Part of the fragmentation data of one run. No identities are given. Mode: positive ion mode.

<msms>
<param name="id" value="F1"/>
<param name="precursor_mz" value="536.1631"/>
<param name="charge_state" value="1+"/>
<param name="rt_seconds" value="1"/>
<mzs>149.0444 167.0549 221.0836 223.0627 225.0418 239.0942 281.0502 299.0608 341.0165 344.9753 355.0690 359.0274 415.0351 503.1054</mzs>
<intensities>44 19 10 10 3 6 52 100 7 21 3 16 43 3</intensities>
</msms>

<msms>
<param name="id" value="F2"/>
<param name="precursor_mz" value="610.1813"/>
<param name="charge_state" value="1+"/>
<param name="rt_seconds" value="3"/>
<mzs>149.0443 167.0547 221.0835 225.0419 239.0940 281.0500 285.0085 299.0606 344.9757 355.0687 400.9833 415.0348 418.9937</mzs>
<intensities>14 7 23 3 18 10 30 23 4 100 9 10 9</intensities>
</msms>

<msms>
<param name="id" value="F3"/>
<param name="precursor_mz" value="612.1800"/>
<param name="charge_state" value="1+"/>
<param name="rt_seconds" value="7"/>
<mzs>149.0444 151.0409 167.0550 221.0831 222.0844 223.0803 239.0939 241.0916 281.0493 283.0468 285.0084 286.0085 287.0060 299.0613 301.0578 344.9768 346.9706 355.0688 356.0695 357.0661 402.9829 420.9913</mzs>
<intensities>57 14 37 60 16 29 36 14 22 16 99 37 86 41 42 16 17 65 38 100 22 30</intensities>
</msms>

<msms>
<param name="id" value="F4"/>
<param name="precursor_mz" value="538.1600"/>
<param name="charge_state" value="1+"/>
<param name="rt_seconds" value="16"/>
<mzs>149.0446 150.0431 151.0409 167.0550 169.0524 221.0839 223.0635 225.0431 239.0935 281.0503 282.0503 283.0479 299.0611 300.0619 301.0581 343.0153 344.9764 345.9759 346.9739 359.0279 361.0240 417.0333</mzs>
<intensities>97 8 18 33 9 10 13 11 7 41 19 54 92 38 100 9 17 10 43 7 16 35</intensities>
</msms>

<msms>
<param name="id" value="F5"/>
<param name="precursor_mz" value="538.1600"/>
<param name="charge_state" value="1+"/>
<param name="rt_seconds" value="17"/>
<mzs>281.0710 282.0730 283.1211 504.5203 505.1515 520.0140 521.1626</mzs>
<intensities>10 5 10 2 35 7 100</intensities>
</msms>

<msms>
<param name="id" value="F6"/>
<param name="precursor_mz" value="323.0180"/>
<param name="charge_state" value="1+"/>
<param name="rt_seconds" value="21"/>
<mzs>95.1328 137.1057 155.0467 159.1501 169.0751 175.2123 184.2158 211.0930 214.1819 221.1175 225.2620 235.2181 263.2570 264.1197 265.1200 279.1266 280.9278 287.2702 291.2836 305.1777 306.0644 321.1023</mzs>
<intensities>5 7 3 7 9 4 4 10 4 6 7 11 23 5 17 9 4 13 3 100 9 4</intensities>
</msms>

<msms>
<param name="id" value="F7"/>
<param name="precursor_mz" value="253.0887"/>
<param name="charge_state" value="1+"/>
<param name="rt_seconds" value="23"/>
<mzs>123.0804 125.1335 138.1827 139.1633 140.0525 141.1571 154.1835 155.1842 169.1433 178.0773 180.1904 181.1669 183.0657 193.2474 195.1125 196.1648 197.0655 207.1663 211.1722 217.2461 235.1792 236.2143</mzs>
<intensities>4 4 38 15 9 10 12 6 4 15 35 35 8 9 24 51 5 7 10 19 100 24</intensities>
</msms>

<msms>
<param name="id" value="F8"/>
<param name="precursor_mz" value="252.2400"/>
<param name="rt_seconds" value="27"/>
<mzs>138.1744 140.1680 153.1640 154.1004 155.1097 180.1876 181.0035 195.2509 216.2660 234.2414 235.1837</mzs>
<intensities>32 18 31 3 8 100 6 16 3 9 6</intensities>
</msms>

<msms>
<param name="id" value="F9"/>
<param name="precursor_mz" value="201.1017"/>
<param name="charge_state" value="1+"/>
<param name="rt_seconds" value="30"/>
<mzs>61.0817 105.1159 110.8726 114.1048 124.1353 139.0874 141.0417 153.1056 155.0771 157.1028 160.0167 165.2036 169.1306 173.1776 184.1555</mzs>
<intensities>5 7 12 12 5 2 47 3 10 8 100 8 9 5 28</intensities>
</msms>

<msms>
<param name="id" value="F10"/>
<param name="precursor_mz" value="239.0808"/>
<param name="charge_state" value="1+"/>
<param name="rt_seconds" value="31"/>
<mzs>123.0737 124.1288 126.1557 133.1707 138.0966 139.0733 140.1380 141.1333 142.9759 151.1104 155.1611 161.1992 163.0497 166.1333 167.1971 181.2144 196.2334 197.1924 197.8995 203.1612 221.1442 222.1697</mzs>
<intensities>4 12 3 13 9 10 8 4 3 3 3 4 4 11 12 3 7 9 11 9 100 22</intensities>
</msms>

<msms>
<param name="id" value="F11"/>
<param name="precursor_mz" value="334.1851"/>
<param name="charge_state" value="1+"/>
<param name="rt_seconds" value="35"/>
<mzs>97.1078 109.1019 113.0312 115.0358 131.1303 141.1528 157.1447 169.0534 171.0084 183.1872 204.2021 213.1517 257.2191 274.3124 276.0925 289.2243 293.0901 299.1002 303.2344 306.0326 316.1373 317.0781</mzs>
<intensities>27 16 10 33 11 21 16 27 23 11 21 12 20 31 14 25 20 38 13 17 83 100</intensities>
</msms>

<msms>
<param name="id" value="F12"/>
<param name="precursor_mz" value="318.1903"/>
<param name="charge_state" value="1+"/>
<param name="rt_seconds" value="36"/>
<mzs>141.0929 156.9998 161.0412 170.1558 183.1519 203.1792 211.1464 219.1037 225.0995 227.1985 243.2118 248.2010 251.2708 258.0632 259.0560 260.9955 265.1905 276.2990 277.1378 291.2006 300.1154 301.1762</mzs>
<intensities>10 38 4 6 5 6 9 5 6 11 12 5 5 11 9 4 6 7 6 4 35 100</intensities>
</msms>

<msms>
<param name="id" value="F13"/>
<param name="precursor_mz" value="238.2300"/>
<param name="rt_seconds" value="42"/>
<mzs>113.1222 124.0688 138.1710 141.1803 152.1555 154.1975 155.1869 162.0622 166.1270 166.7927 177.1221 177.9426 179.1089 180.1394 192.1611 195.1283 196.1418 197.0568 198.0199 211.2274 220.2376 221.2012</mzs>
<intensities>7 35 34 4 4 4 3 4 100 6 4 6 13 4 4 7 10 29 2 2 30 13</intensities>
</msms>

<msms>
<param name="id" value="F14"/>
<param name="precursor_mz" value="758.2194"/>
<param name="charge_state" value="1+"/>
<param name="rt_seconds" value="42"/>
<mzs>106.8968 147.8477 149.0445 167.0557 184.0728 221.0829 225.0417 239.0940 281.0506 285.0081 299.0611 341.0161 344.2876 344.9763 355.0696 359.0269 415.0360 429.0885 511.3964 629.8629 710.7238 751.2973</mzs>
<intensities>9 6 63 24 6 33 26 22 52 12 100 27 7 17 38 84 59 17 6 7 6 7</intensities>
</msms>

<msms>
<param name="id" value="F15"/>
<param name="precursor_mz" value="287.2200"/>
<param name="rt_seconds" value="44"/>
<mzs>93.1166 94.9091 100.0889 128.9536 149.9329 156.9700 160.9773 177.0670 178.0679 222.9715 224.9645</mzs>
<intensities>3 2 2 4 3 2 4 100 3 3 7</intensities>
</msms>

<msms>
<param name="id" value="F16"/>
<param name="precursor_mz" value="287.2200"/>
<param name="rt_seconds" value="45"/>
<mzs>129.0050 158.9939 175.1735 177.0425 178.0879 183.1492 186.9832 189.1819 199.1403 203.0236 222.9229 225.2310 227.0503 229.0631 230.1288 231.1901 243.0127 245.2075 246.0804 255.2278 269.1974 270.1352</mzs>
<intensities>17 11 7 75 8 7 7 9 7 7 8 19 47 10 14 9 30 8 19 9 100 48</intensities>
</msms>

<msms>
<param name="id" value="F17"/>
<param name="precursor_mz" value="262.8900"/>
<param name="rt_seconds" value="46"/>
<mzs>104.9921 122.0706 139.0987 142.9467 164.9290 180.9802 220.9243 245.1172 245.1503 245.2271 262.8873</mzs>
<intensities>5 2 2 2 5 1 6 2 3 3 100</intensities>
</msms>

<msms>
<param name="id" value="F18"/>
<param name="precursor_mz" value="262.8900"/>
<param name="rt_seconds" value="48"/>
<mzs>109.1154 123.0350 149.1964 151.0940 154.0807 163.2050 165.1166 179.1195 185.8718 201.2131 203.0262 205.0620 217.1388 219.0363 220.0725 221.0464 222.1259 227.1627 235.2385 244.0496 245.1696 246.1845</mzs>
<intensities>7 11 6 14 6 9 8 10 10 8 5 9 9 23 5 26 18 5 6 20 100 7</intensities>
</msms>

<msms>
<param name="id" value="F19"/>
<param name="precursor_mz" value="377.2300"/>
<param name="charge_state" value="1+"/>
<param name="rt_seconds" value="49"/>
<mzs>99.0979 208.2498 213.1984 218.1954 220.9916 228.2793 237.0859 245.9762 254.1843 261.1504 281.1621 295.0993 315.1364 315.7686 317.0386 333.1100 334.0143 335.2237 342.2085 346.2269 359.2347 360.2527</mzs>
<intensities>8 12 11 8 10 10 10 11 7 13 7 6 8 7 64 17 7 14 19 13 100 42</intensities>
</msms>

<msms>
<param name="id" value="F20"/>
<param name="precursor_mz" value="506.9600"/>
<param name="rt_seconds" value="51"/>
<mzs>153.0995 223.1282 269.2645 317.2068 359.4435 361.0010 363.0085 409.2178 417.2556 419.4259 425.1834 431.0076 443.2307 447.0919 449.3339 461.4249 463.0396 464.0429 488.1059 489.0616 489.7328 491.2916</mzs>
<intensities>18 10 21 11 12 11 10 15 19 11 10 16 21 66 14 17 19 13 40 100 24 11</intensities>
</msms>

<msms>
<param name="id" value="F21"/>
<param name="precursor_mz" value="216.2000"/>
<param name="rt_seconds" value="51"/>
<mzs>115.9636 124.8600 156.8892 174.8999 192.9105 198.1846</mzs>
<intensities>6 4 6 13 8 100</intensities>
</msms>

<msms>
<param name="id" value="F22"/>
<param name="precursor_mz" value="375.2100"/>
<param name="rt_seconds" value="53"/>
<mzs>150.0450 155.1183 227.1342 239.2769 243.1241 245.0480 249.1230 257.0288 301.1228 303.0633 307.1701 314.9420 317.2472 330.0959 332.9183 333.7804 339.2838 345.9601 347.1829 357.1162 358.0717 365.7764</mzs>
<intensities>20 9 15 8 11 18 16 17 8 18 10 60 17 8 70 16 8 20 11 100 69 9</intensities>
</msms>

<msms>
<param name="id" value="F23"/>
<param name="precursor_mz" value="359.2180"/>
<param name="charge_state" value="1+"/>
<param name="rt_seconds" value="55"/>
<mzs>134.1423 205.1912 207.0651 218.9463 227.1822 239.2034 261.1918 271.2556 296.1544 298.0948 299.0753 300.1935 301.0749 303.2007 315.3270 315.9446 316.9371 318.0346 323.2112 331.3030 341.1867 342.1361</mzs>
<intensities>17 5 5 11 6 8 12 10 8 16 58 10 25 10 14 8 18 9 5 6 100 42</intensities>
</msms>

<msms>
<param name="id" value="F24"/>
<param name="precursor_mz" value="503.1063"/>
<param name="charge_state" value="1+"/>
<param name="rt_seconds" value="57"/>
<mzs>133.1431 221.0680 269.0592 281.1385 299.8506 341.1933 367.1778 370.2526 371.4207 372.3058 381.4494 385.1356 405.1585 415.0815 443.0832 445.0485 459.4589 461.0825 467.2707 485.1160 486.2873 493.9690</mzs>
<intensities>9 29 12 100 10 36 8 15 12 10 9 8 26 45 50 13 24 26 13 62 41 11</intensities>
</msms>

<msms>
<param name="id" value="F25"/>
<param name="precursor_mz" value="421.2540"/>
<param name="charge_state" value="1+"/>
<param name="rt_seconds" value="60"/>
<mzs>149.0182 154.9383 171.0368 224.0910 295.2340 323.0880 340.1118 346.7793 359.3145 361.1374 370.1430 375.2800 376.3161 377.1408 377.9424 379.1901 379.9788 386.2556 403.1356 404.1115 404.8646 413.0716</mzs>
<intensities>11 14 10 20 11 15 11 11 16 73 13 27 16 16 13 22 13 11 100 47 16 20</intensities>
</msms>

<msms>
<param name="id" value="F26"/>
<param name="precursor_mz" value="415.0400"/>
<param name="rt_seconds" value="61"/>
<mzs>177.2038 227.0473 241.1264 256.0206 269.1227 285.2003 298.9811 325.1327 327.1497 355.1030 356.1346 358.1833 369.3593 371.0340 373.0226 380.3652 388.0719 392.9773 397.0392 398.0921 405.8939 406.9879</mzs>
<intensities>7 12 11 9 5 5 6 6 16 18 10 13 9 17 22 8 6 14 100 31 7 5</intensities>
</msms>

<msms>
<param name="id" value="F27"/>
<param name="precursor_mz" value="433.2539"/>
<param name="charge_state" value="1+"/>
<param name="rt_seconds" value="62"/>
<mzs>141.1277 208.9537 210.9345 275.3311 289.2668 303.2050 319.0279 320.9553 322.9427 335.1597 350.0166 359.7822 372.1082 373.0237 374.7439 389.1939 390.0084 391.0557 397.2174 398.3159 415.1972 416.2651</mzs>
<intensities>16 11 24 20 13 12 14 87 98 16 12 12 14 59 13 11 11 26 14 14 100 48</intensities>
</msms>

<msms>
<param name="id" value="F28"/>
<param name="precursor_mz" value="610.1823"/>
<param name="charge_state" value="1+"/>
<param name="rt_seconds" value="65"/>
<mzs>149.0445 167.0549 221.0838 225.0422 239.0942 281.0504 285.0087 299.0609 344.9762 355.0692 373.0792 400.9836 415.0355 418.9941 489.0525</mzs>
<intensities>15 7 24 2 16 11 28 22 5 100 2 8 10 8 2</intensities>
</msms>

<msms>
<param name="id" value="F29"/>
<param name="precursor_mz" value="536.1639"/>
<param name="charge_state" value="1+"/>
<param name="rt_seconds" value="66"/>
<mzs>149.0445 167.0549 221.0837 223.0627 225.0423 239.0946 281.0503 299.0609 326.9651 341.0168 344.9756 359.0275 415.0354 503.1058</mzs>
<intensities>43 19 9 8 4 7 50 100 2 6 20 15 45 2</intensities>
</msms>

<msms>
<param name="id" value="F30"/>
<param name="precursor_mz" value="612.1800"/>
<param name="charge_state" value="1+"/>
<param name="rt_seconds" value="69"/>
<mzs>149.0447 167.0554 221.0841 222.0842 223.0800 239.0944 240.0950 241.0902 281.0498 283.0482 285.0085 286.0104 287.0061 299.0609 300.0616 301.0579 355.0695 356.0699 357.0666 402.9815 417.0341 420.9919</mzs>
<intensities>24 9 27 7 12 17 6 8 10 5 29 9 19 18 7 13 68 35 100 10 13 10</intensities>
</msms>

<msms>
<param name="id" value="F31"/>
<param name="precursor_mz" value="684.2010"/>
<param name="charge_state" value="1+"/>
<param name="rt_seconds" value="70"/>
<mzs>149.0444 167.0553 180.0470 219.1291 221.0836 223.0623 225.0422 239.0945 281.0507 285.0085 299.0607 300.8323 324.9879 341.0167 342.9990 355.0686 359.0277 400.9834 418.9940 429.0853 475.0000 486.5381</mzs>
<intensities>37 16 2 2 33 5 38 20 11 35 17 3 5 36 3 29 100 10 10 6 4 3</intensities>
</msms>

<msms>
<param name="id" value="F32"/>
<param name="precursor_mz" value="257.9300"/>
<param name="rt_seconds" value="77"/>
<mzs>147.0618 159.1880 173.1533 174.1316 179.9288 187.2157 196.2078 197.1806 197.8565 199.0216 200.1342 211.2034 212.0091 214.1542 216.0358 217.0072 221.1483 224.9742 229.1973 239.1824 240.1372 241.1082</mzs>
<intensities>11 8 8 15 6 5 5 39 26 12 7 4 10 5 13 92 9 14 15 11 100 79</intensities>
</msms>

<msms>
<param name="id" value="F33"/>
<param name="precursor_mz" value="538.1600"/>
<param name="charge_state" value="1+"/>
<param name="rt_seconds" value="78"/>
<mzs>149.0443 151.0411 167.0547 169.0514 221.0837 223.0644 225.0454 281.0504 282.0497 283.0475 299.0606 300.0613 301.0580 344.9755 345.9749 346.9728 359.0289 360.0312 361.0252 415.0337 416.0318 417.0331</mzs>
<intensities>72 21 25 11 13 13 7 50 19 52 81 41 100 11 11 35 10 6 25 8 10 68</intensities>
</msms>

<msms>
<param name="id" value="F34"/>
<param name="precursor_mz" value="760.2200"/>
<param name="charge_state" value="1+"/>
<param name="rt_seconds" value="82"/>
<mzs>269.0099 281.0403 282.0950 283.1116 299.0568 340.0090 341.2275 355.2359 357.0744 417.1057 429.1683 430.0469 431.1168 503.2238 504.2466 505.2206 575.6968 606.6754 697.9366 698.8884 742.4923 743.2048</mzs>
<intensities>7 44 18 26 8 12 7 11 7 6 16 19 11 27 22 100 21 7 6 6 20 11</intensities>
</msms>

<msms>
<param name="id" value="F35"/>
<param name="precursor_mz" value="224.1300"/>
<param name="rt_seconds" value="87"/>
<mzs>91.1041 104.9342 110.1427 111.0692 112.9269 125.0680 145.1926 150.0980 152.1628 164.2062 165.1731 167.1857 168.0452 177.0970 178.1195 180.0695 183.0682 197.2343 205.1867 206.1472 207.1416</mzs>
<intensities>7 6 34 7 10 7 10 4 100 12 8 28 5 7 15 2 9 2 10 40 27</intensities>
</msms>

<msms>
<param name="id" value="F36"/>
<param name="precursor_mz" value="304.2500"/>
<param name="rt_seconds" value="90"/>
<mzs>69.0961 110.1069 123.0327 127.1172 143.0619 165.0224 216.1736 232.0929 242.2507 244.1558 263.0131 263.8848 269.7143 274.1378 276.2389 286.2422 287.1549 287.8104</mzs>
<intensities>6 6 7 13 15 5 16 12 17 48 12 9 8 9 3 100 79 10</intensities>
</msms>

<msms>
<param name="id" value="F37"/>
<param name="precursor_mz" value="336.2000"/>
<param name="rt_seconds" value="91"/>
<mzs>115.0623 123.0069 156.1603 201.1256 214.1354 217.0305 232.1042 251.1168 263.9817 273.1812 276.9494 277.9563 279.2865 291.9521 293.1195 294.9298 295.7070 300.2688 301.3087 304.1433 314.2320 319.3047</mzs>
<intensities>15 13 19 18 15 16 15 24 11 28 85 23 14 12 17 34 25 46 11 14 27 100</intensities>
</msms>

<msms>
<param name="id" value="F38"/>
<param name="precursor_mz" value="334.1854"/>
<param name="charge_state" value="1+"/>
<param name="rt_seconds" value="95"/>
<mzs>71.0508 97.0904 109.0122 111.1331 113.0599 115.0918 122.9870 131.0342 167.0671 168.9388 171.1713 173.0987 201.2240 229.2019 241.1045 243.9185 275.0834 293.0092 299.2235 315.1081 316.1533 317.2569</mzs>
<intensities>7 24 19 9 8 15 7 10 12 18 26 7 10 7 23 9 17 13 29 7 64 100</intensities>
</msms>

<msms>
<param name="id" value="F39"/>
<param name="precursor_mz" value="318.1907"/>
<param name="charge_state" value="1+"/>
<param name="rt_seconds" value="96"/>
<mzs>95.0831 97.0995 99.1335 113.1151 123.0741 135.1447 137.1783 153.1836 157.1278 171.1343 179.1021 215.1125 243.2690 244.1956 247.1704 255.8536 258.0341 267.2861 277.1039 282.1949 300.2265 301.2546</mzs>
<intensities>7 7 17 6 10 7 6 6 46 5 11 9 14 5 8 7 21 6 7 6 38 100</intensities>
</msms>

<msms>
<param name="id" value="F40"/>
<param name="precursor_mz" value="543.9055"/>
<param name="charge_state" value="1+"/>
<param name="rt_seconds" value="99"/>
<mzs>280.9625 325.3797 359.3073 377.2570 382.2782 383.2868 397.1619 423.0788 445.2378 451.5154 463.5385 469.3617 482.4372 485.1525 500.0052 501.2904 502.0445 508.2814 525.2241 526.2863 527.2811 535.3359</mzs>
<intensities>10 9 11 10 8 8 9 9 14 13 7 14 13 28 12 14 7 9 46 63 100 16</intensities>
</msms>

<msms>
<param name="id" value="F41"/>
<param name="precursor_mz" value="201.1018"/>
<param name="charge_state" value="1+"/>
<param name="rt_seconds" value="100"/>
<mzs>89.0792 99.0214 114.0829 129.1718 141.1097 157.0395 159.9597 173.1576 183.1666</mzs>
<intensities>6 3 4 5 19 10 100 4 18</intensities>
</msms>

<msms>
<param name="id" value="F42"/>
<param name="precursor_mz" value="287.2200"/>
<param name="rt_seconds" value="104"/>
<mzs>104.0527 124.9993 128.9527 160.9773 162.8599 177.0669 220.0555</mzs>
<intensities>3 4 4 4 3 100 3</intensities>
</msms>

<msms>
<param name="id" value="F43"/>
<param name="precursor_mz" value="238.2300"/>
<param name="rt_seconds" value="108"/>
<mzs>113.1399 124.1157 138.1146 139.1419 140.0190 141.1766 166.1248 167.0883 178.0166 179.0224 180.1718 195.1776 196.1781 197.0578 220.1980 221.1429</mzs>
<intensities>8 34 32 42 5 3 100 10 10 8 6 8 10 16 13 12</intensities>
</msms>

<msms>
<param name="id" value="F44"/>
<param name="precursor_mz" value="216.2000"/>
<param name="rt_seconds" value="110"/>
<mzs>93.8776 115.9644 156.8890 174.9000 192.9102 198.1847</mzs>
<intensities>4 6 8 13 11 100</intensities>
</msms>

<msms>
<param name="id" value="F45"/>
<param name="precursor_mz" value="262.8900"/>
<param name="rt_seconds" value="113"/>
<mzs>91.0429 92.0744 104.9922 124.9373 164.9289 212.2508 220.9261 228.1878 235.1220 245.1131 245.1532 262.8874</mzs>
<intensities>1 1 8 2 5 2 3 1 1 2 3 100</intensities>
</msms>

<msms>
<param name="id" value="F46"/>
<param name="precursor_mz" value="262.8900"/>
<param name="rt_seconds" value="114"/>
<mzs>135.0961 136.9933 151.1612 153.1042 181.2027 201.2316 202.0095 203.1399 205.0659 207.0847 217.1984 218.9691 220.1051 221.1667 222.0350 226.0133 227.2343 235.2592 244.1576 245.2242 246.1117 246.7854</mzs>
<intensities>10 9 10 7 18 8 6 6 6 8 19 8 14 27 5 10 7 9 10 100 16 7</intensities>
</msms>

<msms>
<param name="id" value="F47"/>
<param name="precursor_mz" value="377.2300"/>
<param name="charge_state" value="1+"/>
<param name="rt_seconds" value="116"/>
<mzs>157.0694 169.1666 207.1706 235.1237 247.2197 247.9633 250.9672 261.1814 279.0876 289.2016 298.0708 301.2972 317.1413 318.0685 319.1942 333.3475 333.9858 334.9688 341.3451 342.1573 359.1143 360.0138</mzs>
<intensities>8 5 7 6 11 7 6 23 10 6 5 5 19 6 10 11 5 22 11 13 100 24</intensities>
</msms>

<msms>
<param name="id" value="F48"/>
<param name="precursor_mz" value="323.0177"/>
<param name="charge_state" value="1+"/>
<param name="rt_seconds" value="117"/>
<mzs>93.0704 123.0811 251.0350 251.9894 282.8392 295.0240 303.3375 304.0217 323.0176</mzs>
<intensities>1 1 3 2 2 3 1 2 100</intensities>
</msms>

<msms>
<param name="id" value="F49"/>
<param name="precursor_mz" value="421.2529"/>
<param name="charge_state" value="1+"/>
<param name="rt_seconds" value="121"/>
<mzs>155.0694 165.1718 218.9990 236.0871 250.2731 293.2433 303.0623 317.3939 319.0192 321.3723 323.0069 333.1951 335.2842 336.2541 359.1250 361.0160 362.0942 363.2599 378.1047 379.1012 403.0633 404.1734</mzs>
<intensities>19 8 8 11 9 8 8 8 10 8 18 16 9 8 9 34 20 17 8 22 100 34</intensities>
</msms>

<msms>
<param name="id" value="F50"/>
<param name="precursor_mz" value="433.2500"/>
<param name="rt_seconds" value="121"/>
<mzs>98.9840 120.8746 148.9103 208.9527 210.9500 320.9241 372.2987 388.0930</mzs>
<intensities>100 5 7 19 13 7 5 6</intensities>
</msms>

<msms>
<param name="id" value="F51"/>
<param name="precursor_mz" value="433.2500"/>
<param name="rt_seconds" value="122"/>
<mzs>231.1866 235.0983 263.2403 289.2333 318.9687 320.9050 322.9236 323.8762 343.0637 344.1874 345.0661 355.2442 372.9864 377.3387 379.2691 387.2905 388.3204 397.1909 398.2735 415.1833 416.2865 417.0566</mzs>
<intensities>9 17 16 14 9 63 57 14 15 17 28 18 44 14 9 14 15 30 12 100 46 13</intensities>
</msms>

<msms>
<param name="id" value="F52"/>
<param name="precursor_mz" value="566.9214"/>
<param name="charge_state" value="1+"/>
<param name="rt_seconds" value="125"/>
<mzs>171.2044 284.1472 424.7920 445.5063 493.5060 504.9305 506.8496 507.5349 509.1119 510.2874 511.2554 522.2647 526.0649 530.6213 531.4781 532.3298 544.5458 548.4371 549.0643 549.7211 550.5097 556.1295</mzs>
<intensities>12 8 10 13 15 10 55 13 28 9 10 18 11 12 20 22 15 61 100 60 9 8</intensities>
</msms>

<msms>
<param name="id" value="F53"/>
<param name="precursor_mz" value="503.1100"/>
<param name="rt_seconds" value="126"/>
<mzs>221.1878 281.1495 299.2159 341.0220 342.0390 371.3600 405.2290 410.7518 413.0343 415.1234 415.8747 440.9798 443.1122 443.8061 445.3314 449.8977 458.9941 467.2698 480.9535 484.5704 485.2579 486.5147</mzs>
<intensities>24 100 7 30 7 6 6 6 9 42 8 6 39 10 18 6 9 12 12 27 51 15</intensities>
</msms>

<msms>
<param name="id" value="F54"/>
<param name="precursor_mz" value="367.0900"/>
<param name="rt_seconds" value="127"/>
<mzs>109.0780 123.1478 125.0887 137.1824 165.1712 169.1650 193.1021 249.0446 277.0293 279.1939 293.3568 303.3056 306.9966 309.0874 311.2678 321.1000 323.2683 324.9942 339.0292 340.1270 349.3260 350.3196</mzs>
<intensities>11 11 6 7 10 7 8 13 10 10 13 6 30 59 6 21 7 29 6 28 100 6</intensities>
</msms>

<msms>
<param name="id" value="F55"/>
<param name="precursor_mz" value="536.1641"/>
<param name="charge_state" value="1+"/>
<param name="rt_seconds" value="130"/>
<mzs>149.0445 167.0549 221.0839 223.0630 225.0421 239.0944 281.0504 299.0610 341.0170 344.9757 355.0696 359.0278 415.0355 503.1064</mzs>
<intensities>44 18 10 9 4 6 48 100 6 20 2 15 43 3</intensities>
</msms>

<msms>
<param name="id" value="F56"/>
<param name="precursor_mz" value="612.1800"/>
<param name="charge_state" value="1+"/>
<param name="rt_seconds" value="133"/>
<mzs>149.0444 167.0552 221.0836 222.0842 223.0800 239.0938 240.0933 241.0903 281.0492 283.0474 285.0081 286.0095 287.0057 299.0605 300.0622 301.0578 355.0686 356.0692 357.0661 402.9821 417.0343 420.9911</mzs>
<intensities>21 9 31 7 10 17 6 8 8 8 21 11 21 20 7 16 62 38 100 11 12 12</intensities>
</msms>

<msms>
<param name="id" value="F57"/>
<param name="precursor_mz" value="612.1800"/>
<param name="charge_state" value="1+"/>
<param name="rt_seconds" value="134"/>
<mzs>221.0588 223.0903 267.1081 281.0713 283.0742 355.0643 356.0662 357.0596 357.9533 371.0550 373.1709 579.1300 593.8965 595.2120</mzs>
<intensities>3 3 3 4 5 61 28 100 4 4 6 11 5 11</intensities>
</msms>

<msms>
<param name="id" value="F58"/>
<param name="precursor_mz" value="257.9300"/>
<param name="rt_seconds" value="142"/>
<mzs>103.1021 104.1159 141.1005 167.1962 169.2189 181.2133 182.1570 195.2044 196.0939 197.1534 198.1759 199.1847 210.2212 212.1287 213.1654 216.1355 217.1214 227.2310 229.2832 239.2493 240.2968 241.1344</mzs>
<intensities>8 3 8 5 7 5 3 3 9 19 17 6 3 3 4 4 33 3 6 12 41 100</intensities>
</msms>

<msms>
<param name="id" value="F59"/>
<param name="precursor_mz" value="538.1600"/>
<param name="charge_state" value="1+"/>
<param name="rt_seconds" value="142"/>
<mzs>149.0447 151.0414 167.0550 169.0520 221.0841 223.0645 225.0583 239.0938 281.0506 282.0506 283.0480 299.0610 300.0616 301.0584 344.9749 346.9738 359.0258 361.0248 415.0340 416.0376 417.0338 505.1040</mzs>
<intensities>62 20 30 9 10 10 8 6 41 19 50 82 38 100 10 29 8 23 8 9 80 7</intensities>
</msms>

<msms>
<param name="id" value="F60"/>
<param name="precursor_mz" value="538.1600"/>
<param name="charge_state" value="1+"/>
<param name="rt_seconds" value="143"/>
<mzs>281.0212 282.0687 283.0529 504.2863 505.1781 520.3159 521.1906 521.9936</mzs>
<intensities>10 5 11 2 40 7 100 3</intensities>
</msms>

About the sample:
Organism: Homo sapiens
Mass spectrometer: LTQ Orbitrap Velos
Treatment: mock infection
Method: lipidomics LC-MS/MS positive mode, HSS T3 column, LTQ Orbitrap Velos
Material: primary human airway epithelial cells
Time: 0 h
Dataset: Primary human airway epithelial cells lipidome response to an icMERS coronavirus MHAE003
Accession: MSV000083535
